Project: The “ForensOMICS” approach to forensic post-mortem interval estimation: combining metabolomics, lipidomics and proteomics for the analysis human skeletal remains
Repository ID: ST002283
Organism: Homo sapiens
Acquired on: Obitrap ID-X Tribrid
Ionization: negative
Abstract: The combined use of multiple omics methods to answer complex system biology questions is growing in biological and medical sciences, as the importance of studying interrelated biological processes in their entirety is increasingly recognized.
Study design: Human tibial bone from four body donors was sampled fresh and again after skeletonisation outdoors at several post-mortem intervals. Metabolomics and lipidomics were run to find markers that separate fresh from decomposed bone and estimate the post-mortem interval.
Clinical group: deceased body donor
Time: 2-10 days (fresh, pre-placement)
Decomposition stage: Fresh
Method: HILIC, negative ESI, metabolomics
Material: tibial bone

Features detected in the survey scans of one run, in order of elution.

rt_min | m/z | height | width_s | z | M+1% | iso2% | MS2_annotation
4.59 | 695.5076 | 9.4e5 | 16 | 1 | 44 | - |
4.59 | 712.4980 | 3.0e5 | 14 | 1 | 36 | - |
4.65 | 505.3305 | 1.2e6 | 6 | 1 | 38 | 8 |
4.65 | 619.3073 | 3.1e5 | 6 | 1 | 44 | 14 |
4.85 | 787.5703 | 3.0e5 | 9 | 1 | 48 | - |
4.96 | 795.5965 | 5.4e5 | 13 | 1 | 54 | 13 |
4.96 | 791.6015 | 4.3e5 | 13 | 1 | 51 | 14 |
4.97 | 765.5852 | 3.5e5 | 16 | - | - | - |
5.01 | 821.6122 | 5.1e5 | 10 | 1 | 56 | 20 | C48H85O10-
5.14 | 779.6016 | 2.3e6 | 13 | 1 | 53 | 14 | C46H83O9-
5.18 | 877.2126 | 5.3e5 | 6 | 1 | 77 | 69 |
5.19 | 805.6175 | 2.8e6 | 9 | 1 | 52 | 16 |
5.22 | 803.6019 | 5.5e5 | 16 | 1 | 55 | - |
5.23 | 777.5861 | 8.3e5 | 14 | 1 | 49 | - |
5.31 | 787.5196 | 3.7e5 | 7 | 1 | 41 | 10 |
5.32 | 719.5325 | 3.9e6 | 7 | 1 | 43 | 10 |
5.36 | 669.4923 | 5.9e5 | 30 | 1 | 55 | 14 |
5.42 | 653.4976 | 8.2e5 | 24 | 1 | 42 | - | C38H69O8-
5.43 | 763.5707 | 6.1e5 | 9 | 1 | 47 | - |
5.45 | 745.5479 | 3.0e6 | 6 | 1 | 45 | 11 | C40H78N2O8P-
5.45 | 695.5080 | 1.5e6 | 11 | 1 | 43 | - |
5.45 | 651.4820 | 4.7e5 | 10 | 1 | 48 | - |
5.48 | 813.5347 | 2.8e5 | 6 | 1 | 44 | 12 | C41H79N2NaO10P-
5.52 | 479.3724 | 7.3e5 | 6 | 1 | 32 | 6 | C29H51O5-
5.53 | 789.5859 | 1.1e6 | 7 | 1 | 51 | 17 |
5.55 | 677.4975 | 4.7e5 | 17 | 1 | 49 | - |
5.56 | 679.5129 | 1.4e6 | 12 | 1 | 46 | - | C40H71O8-
5.61 | 815.6016 | 8.3e5 | 7 | 1 | 53 | 17 |
5.62 | 705.5287 | 4.2e5 | 8 | 1 | 45 | 15 |
5.62 | 753.5493 | 3.2e5 | 7 | 1 | 43 | - |
5.74 | 721.5482 | 3.9e5 | 6 | 1 | 40 | - |
5.74 | 795.5965 | 2.9e5 | 20 | 1 | 52 | - |
5.75 | 763.5712 | 5.7e5 | 7 | - | - | - |
5.78 | 572.4299 | 4.3e6 | 6 | 1 | 40 | 7 | C35H58NO5-
5.78 | 764.5746 | 3.2e5 | 8 | - | - | - |
5.84 | 789.5863 | 1.6e6 | 7 | 1 | 51 | - |
5.88 | 777.5863 | 8.7e5 | 9 | 1 | 49 | - |
5.90 | 733.5482 | 2.8e6 | 6 | 1 | 46 | 12 |
5.90 | 807.5960 | 3.3e5 | 12 | 1 | 56 | - |
5.90 | 801.5356 | 3.1e5 | 6 | 1 | 44 | 11 |
5.91 | 885.5466 | 6.0e5 | 6 | 1 | 50 | 16 |
5.93 | 815.6018 | 1.3e6 | 7 | 1 | 58 | - |
5.93 | 643.4409 | 4.0e5 | 6 | 1 | 38 | - |
5.94 | 655.5134 | 4.5e5 | 8 | 1 | 43 | 12 |
5.98 | 833.6121 | 2.8e5 | 17 | 1 | 65 | - |
5.99 | 821.6122 | 3.4e5 | 27 | - | - | - |
6.01 | 677.4976 | 3.5e5 | 9 | 1 | 46 | - | C40H69O8-
6.04 | 681.5287 | 9.8e5 | 8 | 1 | 45 | 11 |
6.05 | 765.5857 | 8.9e5 | 12 | 1 | 51 | 14 |
6.08 | 751.5704 | 4.3e5 | 8 | - | - | - | C44H79O9-
6.09 | 763.5597 | 1.2e6 | 6 | 1 | 48 | - |
6.09 | 841.6167 | 3.8e5 | 6 | 1 | 60 | 22 |
6.09 | 921.6638 | 3.6e5 | 9 | 1 | 55 | - |
6.09 | 809.6116 | 3.1e5 | 8 | 1 | 53 | - |
6.13 | 671.5070 | 5.9e5 | 18 | 1 | 45 | - |
6.15 | 951.2311 | 4.9e5 | 6 | 1 | 95 | 89 |
6.16 | 791.6017 | 1.2e6 | 14 | 1 | 51 | - |
6.16 | 777.5862 | 1.2e6 | 7 | 1 | 50 | - |
6.23 | 697.5237 | 8.7e5 | 17 | 1 | 48 | - |
6.24 | 803.6018 | 9.9e5 | 16 | 1 | 52 | - |
6.24 | 789.5861 | 3.1e5 | 8 | - | - | - |
6.24 | 947.6788 | 3.0e5 | 19 | - | - | - |
6.26 | 665.4979 | 4.8e5 | 6 | 1 | 51 | - |
6.28 | 807.6299 | 3.4e5 | 14 | 1 | 57 | - |
6.29 | 655.5134 | 7.6e5 | 9 | 1 | 47 | 11 |
6.32 | 691.5131 | 5.1e5 | 6 | 1 | 44 | - |
6.35 | 779.6014 | 9.9e5 | 8 | 1 | 50 | - | C46H83O9-
6.36 | 681.5286 | 3.3e6 | 8 | 1 | 42 | 12 | C40H73O8-
6.36 | 693.5283 | 5.4e5 | 8 | 1 | 39 | - |
6.39 | 906.6129 | 1.1e6 | 6 | 1 | 53 | 18 | C47H88NO15-
6.40 | 781.5802 | 2.9e5 | 6 | 1 | 51 | - |
6.41 | 805.6171 | 1.2e6 | 21 | 1 | 58 | - |
6.41 | 750.5260 | 7.1e5 | 5 | 1 | 45 | 10 | PC 30:0, C38H76NO8P [M+HCOO]-
6.41 | 829.6161 | 4.7e5 | 7 | 1 | 57 | - |
6.41 | 616.3504 | 2.9e5 | 83 | - | - | - |
6.42 | 807.5959 | 3.1e5 | 11 | 1 | 59 | - |
6.43 | 707.5445 | 2.2e6 | 7 | 1 | 46 | 13 |
6.45 | 753.5484 | 3.3e5 | 7 | 1 | 52 | - |
6.46 | 747.5634 | 6.7e7 | 7 | 1 | 45 | 11 |
6.46 | 815.5504 | 4.5e6 | 7 | 1 | 45 | 12 |
6.46 | 719.5444 | 5.7e5 | 9 | 1 | 53 | 19 |
6.46 | 833.6117 | 5.5e5 | 7 | 1 | 56 | - |
6.46 | 877.5201 | 5.0e5 | 7 | 1 | 42 | 15 |
6.47 | 791.6014 | 1.9e6 | 7 | 1 | 46 | 15 |
6.47 | 687.5382 | 9.9e5 | 7 | 1 | 41 | 13 |
6.47 | 883.5371 | 7.6e5 | 9 | - | - | - |
6.47 | 737.5357 | 6.6e5 | 7 | 1 | 45 | 40 |
6.48 | 799.5276 | 4.3e5 | 7 | 1 | 46 | - |
6.50 | 653.4976 | 5.4e5 | 6 | 1 | 46 | - |
6.50 | 884.5406 | 3.5e5 | 10 | 1 | 33 | - |
6.51 | 658.3976 | 5.2e5 | 114 | - | - | - |
6.51 | 1175.7712 | 2.8e5 | 5 | 1 | 70 | 31 |
6.54 | 817.6172 | 5.6e6 | 6 | 1 | 56 | 16 |
6.54 | 776.5420 | 1.6e6 | 6 | 1 | 43 | 11 |
6.54 | 809.6121 | 1.3e6 | 6 | 1 | 56 | 13 |
6.54 | 826.5575 | 6.0e5 | 5 | 1 | 50 | 13 |
6.54 | 659.5111 | 2.8e5 | 6 | 1 | 50 | - |
6.58 | 679.5134 | 2.7e6 | 6 | 1 | 48 | - | C40H71O8-
6.59 | 773.5792 | 1.5e6 | 7 | 1 | 47 | 14 | SM 36:2;O2, C41H81N2O6P [M+HCOO]-
6.59 | 577.4454 | 6.6e5 | 6 | 1 | 43 | 9 | C35H61O6-
6.61 | 843.6328 | 2.3e6 | 6 | 1 | 58 | 17 |
6.62 | 835.6272 | 9.7e5 | 6 | 1 | 55 | - |
6.62 | 983.7341 | 4.2e5 | 20 | - | - | - |
6.62 | 623.4508 | 3.5e5 | 6 | 1 | 46 | 13 |
6.64 | 707.5440 | 2.8e6 | 8 | 1 | 45 | 12 |
6.64 | 753.5494 | 3.6e5 | 9 | 1 | 61 | - |
6.65 | 705.5291 | 2.2e6 | 6 | 1 | 49 | - |
6.66 | 781.5806 | 7.7e5 | 6 | 1 | 53 | 14 |
6.67 | 803.6018 | 3.8e5 | 6 | 1 | 57 | - |
6.68 | 1009.7509 | 4.2e5 | 16 | 1 | 63 | - |
6.68 | 767.6012 | 3.6e5 | 10 | 1 | 46 | - |
6.73 | 733.5602 | 3.1e6 | 8 | 1 | 48 | 13 |
6.73 | 793.6172 | 2.4e6 | 10 | 1 | 47 | - |
6.73 | 823.6275 | 7.1e5 | 34 | 1 | 48 | - |
6.73 | 807.5963 | 4.2e5 | 7 | - | - | - |
6.73 | 779.5651 | 3.3e5 | 9 | 1 | 64 | - |
6.73 | 821.6120 | 2.9e5 | 9 | 1 | 61 | - |
6.73 | 802.5578 | 4.6e6 | 6 | 1 | 47 | 13 |
6.73 | 870.5441 | 5.7e5 | 6 | 1 | 52 | 10 |
6.73 | 833.6124 | 4.0e5 | 6 | 1 | 50 | - |
6.73 | 968.7447 | 3.3e5 | 15 | 1 | 34 | 10 |
6.76 | 791.6019 | 1.1e6 | 7 | 1 | 53 | - |
6.76 | 949.6939 | 6.4e5 | 11 | 1 | 64 | 24 |
6.77 | 554.4770 | 5.0e6 | 6 | 1 | 38 | 8 | C33H64NO5-
6.77 | 544.4484 | 1.4e6 | 5 | 1 | 35 | 30 |
6.77 | 571.4671 | 9.8e5 | 6 | 1 | 37 | - |
6.77 | 668.4544 | 5.7e5 | 5 | 1 | 56 | 21 |
6.78 | 967.7405 | 5.4e5 | 16 | - | - | - |
6.78 | 849.6427 | 4.8e5 | 23 | - | - | - |
6.78 | 622.4642 | 3.1e5 | 6 | 1 | 34 | - |
6.79 | 779.6019 | 1.1e6 | 8 | 1 | 52 | 15 |
6.79 | 837.6424 | 8.2e5 | 6 | 1 | 52 | 16 |
6.79 | 993.7564 | 7.2e5 | 14 | 1 | 61 | 21 |
6.80 | 828.5734 | 5.7e5 | 7 | 1 | 53 | 16 |
6.82 | 817.6173 | 3.9e6 | 6 | 1 | 51 | - |
6.83 | 744.5613 | 6.0e5 | 6 | 1 | 49 | 18 | C41H78NO10-
6.83 | 809.6124 | 4.5e5 | 7 | 1 | 55 | - |
6.84 | 749.5791 | 8.9e6 | 6 | 1 | 45 | 11 |
6.84 | 817.5677 | 9.7e5 | 6 | 1 | 49 | 10 |
6.84 | 885.5529 | 3.0e5 | 6 | 1 | 39 | 12 |
6.85 | 805.6179 | 4.1e6 | 6 | 1 | 55 | 16 |
6.85 | 731.5447 | 9.1e5 | 6 | 1 | 49 | - |
6.86 | 843.6327 | 2.7e6 | 5 | 1 | 55 | 20 |
6.86 | 863.6576 | 3.7e5 | 8 | 1 | 64 | 13 |
6.86 | 873.6047 | 3.6e5 | 6 | 1 | 56 | - |
6.87 | 580.4924 | 5.8e6 | 5 | 1 | 39 | 8 | C35H66NO5-
6.87 | 759.5755 | 1.0e6 | 8 | 1 | 53 | - |
6.87 | 695.4724 | 3.4e5 | 6 | 1 | 30 | 9 |
6.88 | 597.4829 | 9.9e5 | 6 | 1 | 40 | 9 |
6.88 | 835.6271 | 8.9e5 | 8 | 1 | 58 | - |
6.89 | 570.4638 | 1.4e6 | 6 | - | - | - |
6.89 | 593.4402 | 2.9e5 | 5 | 1 | 39 | 10 | C35H61O7-
6.90 | 693.5292 | 6.1e5 | 6 | 1 | 45 | 18 |
6.90 | 694.4697 | 5.6e5 | 6 | - | - | - |
6.90 | 572.4620 | 4.2e5 | 6 | 1 | 38 | 10 |
6.90 | 681.5289 | 2.8e5 | 6 | 1 | 48 | - |
6.91 | 831.6331 | 1.7e6 | 6 | 1 | 55 | 16 |
6.94 | 639.4457 | 3.0e5 | 6 | 1 | 41 | 12 | C36H63O9-
6.96 | 719.5445 | 5.5e5 | 6 | 1 | 50 | - |
6.96 | 861.6431 | 5.3e5 | 10 | 1 | 58 | - |
6.96 | 1025.2493 | 4.7e5 | 5 | 1 | 92 | 81 |
6.98 | 761.5788 | 3.9e6 | 6 | 1 | 46 | 16 |
6.99 | 707.5443 | 8.3e5 | 6 | 1 | 49 | 15 |
6.99 | 829.5681 | 5.7e5 | 6 | 1 | 43 | 15 |
6.99 | 781.6150 | 4.3e5 | 7 | 1 | 47 | 15 |
6.99 | 795.6240 | 2.8e5 | 11 | 1 | 27 | - |
7.03 | 949.6938 | 9.1e5 | 12 | 1 | 60 | - |
7.04 | 807.6318 | 2.8e6 | 5 | 1 | 48 | 14 |
7.04 | 779.6014 | 1.3e6 | 6 | 1 | 49 | - |
7.04 | 777.5862 | 3.9e5 | 5 | 1 | 57 | - |
7.05 | 837.6423 | 7.5e5 | 7 | 1 | 64 | 14 |
7.05 | 667.5134 | 4.5e5 | 5 | 1 | 41 | 11 |
7.05 | 785.5909 | 2.8e5 | 10 | 1 | 54 | 28 |
7.09 | 788.5422 | 7.4e5 | 8 | - | - | - |
7.12 | 805.6177 | 3.5e6 | 7 | 1 | 54 | - |
7.12 | 394.2612 | 8.7e5 | 8 | 1 | 26 | - |
7.12 | 863.6582 | 6.6e5 | 7 | 1 | 56 | - |
7.12 | 789.5457 | 3.6e5 | 13 | - | - | - |
7.12 | 416.2819 | 3.4e5 | 9 | 1 | 29 | - |
7.12 | 953.6802 | 3.4e5 | 7 | 1 | 73 | - |
7.13 | 693.5291 | 1.5e6 | 6 | 1 | 48 | 27 |
7.13 | 833.6468 | 1.3e6 | 6 | 1 | 52 | - |
7.13 | 935.6782 | 5.2e5 | 10 | 1 | 67 | - |
7.13 | 873.6048 | 4.0e5 | 7 | 1 | 58 | - |
7.13 | 867.6520 | 3.6e5 | 6 | 1 | 50 | - |
7.15 | 819.6327 | 4.7e6 | 6 | 1 | 49 | 16 |
7.15 | 831.6328 | 2.4e6 | 5 | 1 | 62 | - |
7.15 | 378.2739 | 2.3e6 | 7 | 1 | 8 | 3 |
7.15 | 367.2424 | 1.4e6 | 7 | 1 | 20 | 36 |
7.15 | 707.5444 | 9.1e5 | 6 | 1 | 48 | - |
7.15 | 975.7096 | 8.3e5 | 11 | 1 | 61 | - |
7.15 | 981.7136 | 4.6e5 | 8 | 1 | 77 | - |
7.15 | 691.5348 | 4.0e5 | 8 | 1 | 47 | - |
7.15 | 893.6683 | 3.9e5 | 15 | 1 | 55 | - |
7.15 | 979.7007 | 3.7e5 | 14 | 1 | 91 | - |
7.15 | 909.6613 | 3.2e5 | 11 | 1 | 75 | - |
7.15 | 973.6964 | 3.2e5 | 6 | 1 | 56 | - |
7.15 | 955.6932 | 3.1e5 | 7 | 1 | 63 | 109 |
7.15 | 919.6848 | 3.0e5 | 24 | 1 | 67 | - |
7.15 | 951.7017 | 2.8e5 | 26 | - | - | - |
7.15 | 899.6225 | 2.8e5 | 6 | 1 | 54 | - |
7.16 | 887.6194 | 5.7e5 | 5 | 1 | 53 | - |
7.16 | 961.6941 | 5.3e5 | 22 | 1 | 71 | - |
7.16 | 999.7244 | 3.5e5 | 7 | 1 | 61 | 47 |
7.21 | 845.6475 | 1.7e6 | 6 | 1 | 55 | 17 |
7.21 | 733.5600 | 1.3e6 | 7 | 1 | 48 | - |
7.23 | 721.5598 | 1.3e6 | 6 | 1 | 48 | 12 |
7.26 | 489.3933 | 6.1e5 | 6 | 1 | 31 | 9 |
7.27 | 568.4924 | 3.0e6 | 5 | 1 | 40 | 8 | C34H66NO5-
7.27 | 558.4637 | 8.8e5 | 5 | 1 | 40 | 30 |
7.27 | 585.4826 | 6.3e5 | 5 | 1 | 44 | 8 |
7.27 | 682.4696 | 3.7e5 | 5 | 1 | 55 | 17 |
7.28 | 693.5289 | 1.5e6 | 6 | 1 | 44 | - |
7.30 | 807.6321 | 2.0e6 | 6 | 1 | 53 | 12 |
7.30 | 777.5861 | 3.1e5 | 5 | 1 | 48 | - |
7.31 | 779.6012 | 5.3e5 | 6 | 1 | 54 | - |
7.32 | 598.5030 | 1.2e6 | 5 | 1 | 41 | 9 |
7.32 | 607.4558 | 6.4e5 | 5 | 1 | 39 | 10 | C36H63O7-
7.32 | 588.4743 | 5.4e5 | 5 | 1 | 38 | 31 |
7.32 | 833.6479 | 1.4e6 | 5 | 1 | 51 | 9 |
7.32 | 719.5444 | 7.8e5 | 6 | 1 | 43 | - |
7.32 | 695.5429 | 6.4e5 | 6 | 1 | 51 | 11 |
7.32 | 763.5948 | 3.5e5 | 5 | 1 | 54 | - |
7.35 | 681.5288 | 4.7e5 | 5 | 1 | 41 | - |
7.37 | 759.5754 | 3.5e5 | 6 | 1 | 52 | - |
7.37 | 987.7098 | 2.8e5 | 25 | - | - | - |
7.38 | 721.5599 | 2.6e6 | 6 | 1 | 49 | 15 |
7.38 | 709.5597 | 2.4e6 | 5 | 1 | 45 | 12 |
7.38 | 755.5651 | 4.6e5 | 6 | 1 | 58 | 14 |
7.38 | 767.5655 | 4.5e5 | 7 | 1 | 50 | 14 |
7.40 | 887.6196 | 3.4e5 | 6 | 1 | 57 | - |
7.41 | 778.5576 | 1.1e7 | 5 | 1 | 47 | 13 |
7.41 | 846.5444 | 1.3e6 | 5 | 1 | 49 | 13 |
7.41 | 914.5316 | 3.3e5 | 5 | 1 | 48 | 15 |
7.42 | 819.6325 | 2.9e6 | 9 | 1 | 55 | 16 |
7.43 | 747.5755 | 2.9e6 | 6 | 1 | 50 | 16 |
7.43 | 845.6477 | 2.2e6 | 9 | 1 | 58 | 18 |
7.44 | 803.5629 | 5.1e5 | 6 | - | - | - |
7.44 | 793.5810 | 4.4e5 | 5 | 1 | 52 | - |
7.45 | 735.5759 | 8.9e6 | 6 | 1 | 49 | 14 |
7.45 | 781.5798 | 1.6e6 | 6 | 1 | 55 | 15 |
7.45 | 911.5689 | 3.1e5 | 6 | 1 | 38 | - |
7.46 | 775.5949 | 1.3e7 | 6 | 1 | 49 | 14 |
7.46 | 843.5814 | 1.4e6 | 6 | 1 | 50 | 11 | C43H85N2NaO10P-
7.48 | 804.5732 | 1.4e7 | 6 | 1 | 49 | 14 |
7.49 | 872.5599 | 1.4e6 | 7 | 1 | 52 | 14 |
7.50 | 681.5289 | 8.6e5 | 5 | 1 | 41 | 11 |
7.50 | 854.5886 | 7.6e5 | 5 | 1 | 54 | 19 | PC 38:4, C46H84NO8P [M+HCOO]-
7.50 | 933.7005 | 4.4e5 | 20 | - | - | - |
7.50 | 781.5441 | 3.9e5 | 5 | 1 | 54 | 21 |
7.50 | 940.5469 | 3.2e5 | 7 | 1 | 54 | 17 |
7.54 | 519.4037 | 3.2e5 | 6 | 1 | 35 | - |
7.56 | 709.5585 | 3.3e6 | 6 | 1 | 44 | 11 |
7.56 | 755.5646 | 6.1e5 | 6 | 1 | 50 | 14 |
7.57 | 707.5446 | 7.3e6 | 5 | 1 | 50 | - |
7.57 | 491.3576 | 6.7e6 | 305 | - | - | - |
7.57 | 801.6109 | 1.1e6 | 5 | 1 | 52 | 12 | SM 38:2;O2, C43H85N2O6P [M+HCOO]-
7.57 | 827.6257 | 6.6e5 | 6 | 1 | 52 | 17 | SM 40:3;O2, C45H87N2O6P [M+HCOO]-
7.57 | 753.5494 | 6.1e5 | 5 | 1 | 48 | - | C43H77O10-
7.57 | 775.5315 | 5.8e5 | 5 | 1 | 42 | - |
7.57 | 993.7554 | 3.8e5 | 18 | 1 | 58 | - |
7.60 | 735.5756 | 1.8e7 | 6 | 1 | 48 | 12 | C44H79O8-
7.60 | 803.5627 | 1.6e6 | 5 | - | - | - |
7.60 | 773.5912 | 7.4e5 | 6 | 1 | 57 | - |
7.60 | 1099.2676 | 4.4e5 | 5 | 1 | 98 | 95 |
7.60 | 771.5513 | 3.0e5 | 6 | 1 | 40 | 41 |
7.60 | 971.7141 | 3.0e5 | 26 | - | - | - |
7.61 | 781.5808 | 2.7e6 | 5 | 1 | 51 | 13 |
7.61 | 871.5495 | 3.2e5 | 5 | - | - | - |
7.61 | 801.5471 | 2.9e5 | 6 | 1 | 53 | - |
7.63 | 733.5605 | 3.8e6 | 6 | 1 | 51 | - |
7.63 | 853.6407 | 5.7e5 | 9 | 1 | 54 | 18 | C48H90N2O8P-
7.63 | 911.6780 | 3.8e5 | 39 | - | - | - |
7.64 | 716.5216 | 2.9e5 | 6 | 1 | 41 | 18 |
7.65 | 761.5913 | 1.7e7 | 6 | 1 | 51 | 14 |
7.65 | 829.5786 | 1.3e6 | 6 | - | - | - |
7.65 | 797.5686 | 3.4e5 | 6 | 1 | 64 | 42 |
7.66 | 830.5877 | 3.7e6 | 6 | 1 | 46 | 13 |
7.66 | 807.5965 | 2.3e6 | 6 | 1 | 53 | 14 |
7.66 | 897.5654 | 3.2e5 | 6 | - | - | - |
7.66 | 898.5737 | 5.0e5 | 6 | 1 | 46 | 14 |
7.68 | 819.6329 | 1.2e6 | 5 | 1 | 59 | - |
7.68 | 833.6489 | 5.1e5 | 6 | 1 | 56 | - |
7.68 | 959.7154 | 3.4e5 | 20 | - | - | - |
7.68 | 759.5756 | 3.1e5 | 6 | 1 | 52 | - |
7.68 | 722.5637 | 2.9e5 | 5 | - | - | - |
7.68 | 934.7040 | 2.9e5 | 17 | - | - | - |
7.69 | 837.6065 | 4.1e5 | 6 | 1 | 65 | - |
7.71 | 845.6478 | 1.1e6 | 7 | 1 | 59 | - |
7.72 | 696.4853 | 2.3e6 | 7 | 1 | 54 | 20 |
7.72 | 869.6687 | 4.9e5 | 8 | 1 | 53 | - |
7.72 | 676.5160 | 2.8e5 | 9 | 1 | 43 | - |
7.73 | 582.5081 | 6.2e7 | 6 | 1 | 40 | 9 | C35H68NO5-
7.73 | 572.4798 | 7.7e6 | 7 | 1 | 38 | 32 |
7.73 | 599.4980 | 4.1e6 | 7 | 1 | 38 | 9 |
7.73 | 1120.0182 | 7.9e5 | 4 | 1 | 77 | 28 |
7.73 | 1109.9892 | 7.9e5 | 5 | 1 | 81 | 57 |
7.74 | 650.4954 | 2.0e6 | 6 | 1 | 40 | 10 |
7.74 | 621.5187 | 8.7e5 | 6 | 1 | 39 | 11 | C37H69N2O5-
7.74 | 536.5019 | 5.3e5 | 6 | 1 | 38 | 9 |
7.78 | 777.6101 | 2.0e6 | 5 | 1 | 49 | 12 | C42H86N2O8P-
7.82 | 787.6066 | 4.8e6 | 6 | 1 | 52 | 15 |
7.82 | 833.6117 | 6.0e5 | 5 | 1 | 49 | 25 |
7.82 | 938.6977 | 5.3e5 | 31 | - | - | - |
7.82 | 855.5938 | 4.5e5 | 6 | - | - | - |
7.82 | 935.7151 | 3.9e5 | 11 | 1 | 68 | - |
7.82 | 915.6902 | 2.8e5 | 10 | 1 | 57 | - |
7.83 | 721.5601 | 1.5e6 | 6 | 1 | 51 | - |
7.84 | 608.5237 | 2.2e6 | 5 | 1 | 39 | 9 | C37H70NO5-
7.84 | 598.4950 | 4.7e5 | 6 | - | - | - |
7.85 | 709.5601 | 7.9e5 | 5 | 1 | 52 | 13 |
7.85 | 762.5618 | 3.2e5 | 6 | - | - | - |
7.86 | 763.5712 | 3.9e5 | 8 | - | - | - |
7.86 | 856.6007 | 3.3e5 | 7 | 1 | 47 | 16 |
7.87 | 963.7102 | 2.0e6 | 23 | 1 | 65 | - |
7.88 | 747.5755 | 9.8e5 | 5 | 1 | 51 | - |
7.89 | 749.5904 | 1.1e6 | 6 | 1 | 51 | 13 |
7.89 | 837.6068 | 1.0e6 | 5 | 1 | 50 | 20 |
7.89 | 937.6945 | 8.0e5 | 32 | - | - | - |
7.90 | 989.7258 | 1.3e6 | 18 | 1 | 66 | - |
7.90 | 835.6625 | 3.1e5 | 6 | 1 | 66 | - |
7.91 | 735.5758 | 4.3e6 | 5 | 1 | 50 | 13 | C44H79O8-
7.91 | 781.5807 | 6.7e5 | 5 | 1 | 51 | 15 | C45H81O10-
7.91 | 803.5627 | 4.7e5 | 5 | 1 | 49 | 18 |
7.92 | 863.6219 | 4.9e5 | 16 | 1 | 54 | - |
7.92 | 833.6486 | 3.0e5 | 6 | 1 | 57 | - |
7.96 | 895.6842 | 1.1e6 | 19 | 1 | 54 | 18 |
7.96 | 841.6407 | 3.7e5 | 6 | 1 | 48 | 16 | C47H90N2O8P-
7.98 | 764.5782 | 1.1e6 | 6 | 1 | 48 | 12 |
7.99 | 922.7035 | 9.5e5 | 18 | - | - | - |
8.02 | 921.6999 | 1.7e6 | 18 | - | - | - |
8.02 | 790.5943 | 1.2e6 | 6 | 1 | 48 | 14 |
8.02 | 847.6636 | 4.5e5 | 6 | 1 | 59 | 14 |
8.02 | 596.5239 | 3.4e5 | 5 | 1 | 46 | - |
8.04 | 584.5237 | 4.8e6 | 5 | 1 | 38 | 8 |
8.04 | 574.4951 | 7.7e5 | 5 | 1 | 39 | 31 |
8.04 | 601.5140 | 4.7e5 | 5 | 1 | 46 | 7 |
8.04 | 698.5008 | 2.9e5 | 5 | 1 | 61 | - |
8.05 | 781.5804 | 4.7e5 | 6 | 1 | 58 | 16 |
8.05 | 893.6687 | 3.6e5 | 25 | 1 | 53 | - |
8.06 | 735.5759 | 2.8e6 | 6 | 1 | 52 | - |
8.06 | 492.3600 | 2.4e6 | 305 | - | - | - |
8.06 | 581.5242 | 9.4e5 | 5 | 1 | 37 | 8 |
8.06 | 723.5757 | 9.4e5 | 6 | 1 | 50 | 17 |
8.06 | 889.6378 | 3.7e5 | 6 | 1 | 58 | - |
8.08 | 801.6222 | 4.4e5 | 7 | 1 | 56 | - |
8.08 | 591.4608 | 3.5e5 | 5 | 1 | 37 | - |
8.08 | 750.5422 | 3.2e5 | 5 | 1 | 44 | 11 |
8.09 | 809.5757 | 3.6e5 | 5 | 1 | 56 | - |
8.09 | 761.5912 | 1.7e6 | 6 | 1 | 52 | - |
8.11 | 493.3582 | 5.1e5 | 171 | - | - | - |
8.12 | 749.5912 | 6.0e6 | 5 | 1 | 50 | 15 |
8.12 | 795.5965 | 1.1e6 | 6 | 1 | 51 | 15 |
8.12 | 817.5783 | 5.3e5 | 5 | 1 | 55 | 15 |
8.13 | 917.6689 | 6.5e5 | 8 | - | - | - |
8.14 | 939.7098 | 1.6e6 | 13 | 1 | 60 | - |
8.14 | 973.7307 | 1.2e6 | 20 | - | - | - |
8.14 | 1173.2862 | 3.9e5 | 5 | 1 | 99 | 104 |
8.15 | 919.6845 | 9.2e5 | 16 | 1 | 52 | - |
8.15 | 811.5869 | 3.5e5 | 11 | 1 | 53 | - |
8.17 | 596.5239 | 2.3e6 | 5 | 1 | 41 | 9 | Cer 35:1;O2, C35H69NO3 [M+HCOO]-
8.17 | 586.4951 | 4.9e5 | 5 | 1 | 39 | 33 |
8.18 | 974.7344 | 6.9e5 | 20 | - | - | - |
8.19 | 941.7133 | 4.0e5 | 15 | 1 | 37 | - |
8.20 | 837.6068 | 1.5e6 | 6 | 1 | 59 | - |
8.21 | 723.5759 | 7.9e5 | 5 | 1 | 52 | 14 |
8.22 | 763.5735 | 4.0e5 | 15 | - | - | - |
8.22 | 584.5238 | 3.7e5 | 5 | 1 | 42 | - |
8.24 | 563.3392 | 3.4e5 | 5 | 1 | 49 | 20 |
8.24 | 874.5749 | 3.3e5 | 5 | 1 | 42 | 17 |
8.24 | 847.6638 | 3.1e5 | 8 | 1 | 62 | - |
8.25 | 737.5916 | 6.9e6 | 5 | 1 | 48 | 13 |
8.25 | 806.5884 | 2.3e6 | 5 | 1 | 46 | 14 |
8.25 | 805.5783 | 5.2e5 | 4 | - | - | - |
8.25 | 817.5783 | 5.2e5 | 6 | 1 | 46 | - |
8.25 | 709.5604 | 3.6e5 | 5 | 1 | 47 | 12 |
8.25 | 749.5913 | 5.9e6 | 6 | 1 | 51 | 14 |
8.25 | 783.5966 | 1.6e6 | 5 | 1 | 48 | 14 |
8.25 | 809.5757 | 8.3e5 | 5 | 1 | 55 | - |
8.28 | 821.6121 | 8.0e5 | 6 | 1 | 58 | - |
8.29 | 775.6066 | 4.7e6 | 5 | 1 | 51 | 15 |
8.29 | 900.5885 | 5.0e5 | 6 | 1 | 48 | 10 |
8.29 | 918.6715 | 4.1e5 | 7 | - | - | - |
8.29 | 835.5906 | 3.2e5 | 4 | 1 | 67 | - |
8.30 | 763.6070 | 3.8e7 | 6 | 1 | 51 | 14 |
8.30 | 809.6121 | 7.5e6 | 6 | 1 | 54 | 15 | C47H85O10-
8.30 | 832.6025 | 4.4e6 | 6 | 1 | 46 | 12 |
8.30 | 831.5941 | 2.4e6 | 6 | - | - | - |
8.30 | 735.5760 | 1.1e6 | 6 | 1 | 46 | - |
8.30 | 799.5837 | 6.0e5 | 5 | 1 | 51 | 35 |
8.30 | 871.6125 | 5.8e5 | 6 | 1 | 48 | 15 | C45H89N2NaO10P-
8.30 | 899.5809 | 4.2e5 | 6 | - | - | - |
8.30 | 843.5935 | 3.6e5 | 6 | 1 | 53 | - |
8.30 | 893.5639 | 3.5e5 | 6 | 1 | 57 | 18 |
8.31 | 803.6261 | 5.7e6 | 5 | 1 | 48 | - | SM 38:1;O2, C43H87N2O6P [M+HCOO]-
8.31 | 473.3981 | 5.7e5 | 5 | 1 | 46 | 9 | C31H53O3-
8.31 | 943.6839 | 5.3e5 | 20 | 1 | 71 | - |
8.35 | 855.6565 | 1.0e7 | 5 | 1 | 52 | 14 | C48H92N2O8P-
8.35 | 835.6269 | 4.4e6 | 5 | 1 | 56 | 16 |
8.35 | 923.6438 | 9.8e5 | 5 | 1 | 59 | 19 |
